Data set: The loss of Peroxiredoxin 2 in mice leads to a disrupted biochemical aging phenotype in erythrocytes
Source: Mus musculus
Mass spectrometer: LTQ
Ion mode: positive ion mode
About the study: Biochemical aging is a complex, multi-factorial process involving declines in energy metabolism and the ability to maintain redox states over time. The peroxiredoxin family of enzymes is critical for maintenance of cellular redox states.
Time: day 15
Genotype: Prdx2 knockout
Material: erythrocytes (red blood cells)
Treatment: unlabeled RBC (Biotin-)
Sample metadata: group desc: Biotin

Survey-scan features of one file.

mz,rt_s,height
146.2,31,5.6e5
136.9,32,1.1e5
119.0,32,1.0e5
105.0,33,1.4e5
150.9,33,2.3e5
147.1,34,6.5e5
133.0,34,1.1e5
562.6,37,1.4e5
190.9,38,8.8e5
170.9,38,1.5e5
123.0,38,1.2e6
168.8,38,9.6e5
107.0,38,8.5e5
206.9,38,6.3e5
274.8,38,4.9e5
358.7,38,3.7e5
342.7,38,3.6e5
258.9,38,3.2e5
290.8,38,3.1e5
510.6,38,3.0e5
426.6,38,2.7e5
494.6,38,2.5e5
410.7,38,2.1e5
578.5,38,2.1e5
442.6,38,2.0e5
662.4,38,1.8e5
594.5,38,1.7e5
526.6,38,1.7e5
646.5,38,1.4e5
478.7,38,1.4e5
678.4,38,1.3e5
730.4,38,1.2e5
630.5,38,1.1e5
512.7,38,1.0e5
664.5,38,9.3e4
596.6,38,9.1e4
189.2,39,2.5e6
152.9,39,3.3e5
227.1,39,2.8e5
326.8,39,2.1e5
125.0,39,2.0e5
242.9,39,1.3e5
814.4,39,1.1e5
310.8,39,1.1e5
252.9,39,1.4e5
213.2,39,1.0e5
104.1,39,7.3e6
175.1,39,1.2e6
147.1,40,2.3e6
134.1,40,6.4e5
164.0,40,1.8e5
133.1,40,1.2e5
185.1,40,1.1e5
137.1,40,9.8e4
126.1,40,1.4e5
226.1,40,4.5e5
210.1,40,2.2e5
131.0,40,1.1e5
99.2,40,9.6e4
117.0,40,9.3e4
285.9,41,1.4e6
162.1,41,8.9e5
148.1,41,3.7e5
169.2,41,3.4e5
258.1,41,1.1e5
338.2,41,9.5e4
357.0,41,5.8e5
374.8,41,4.1e5
152.1,41,3.3e5
339.1,41,2.8e5
356.1,41,2.5e5
201.3,41,1.8e5
472.7,41,1.7e5
219.9,41,1.5e5
374.0,41,1.4e5
170.1,42,1.1e6
118.1,42,1.1e6
202.0,42,3.6e5
176.1,42,2.3e5
187.9,42,1.8e5
151.2,42,1.3e5
205.1,42,5.7e5
146.1,44,6.0e5
132.1,44,6.0e5
116.1,46,4.0e5
162.1,46,9.7e4
230.1,48,6.0e5
457.1,48,2.0e5
160.1,54,2.6e6
118.1,58,2.4e5
219.1,60,9.4e4
204.1,63,6.1e6
170.1,65,1.0e7
338.8,65,2.2e5
348.1,66,3.3e6
694.7,66,3.2e5
546.8,67,9.8e4
153.1,68,3.6e7
304.7,68,9.8e5
338.1,68,4.3e5
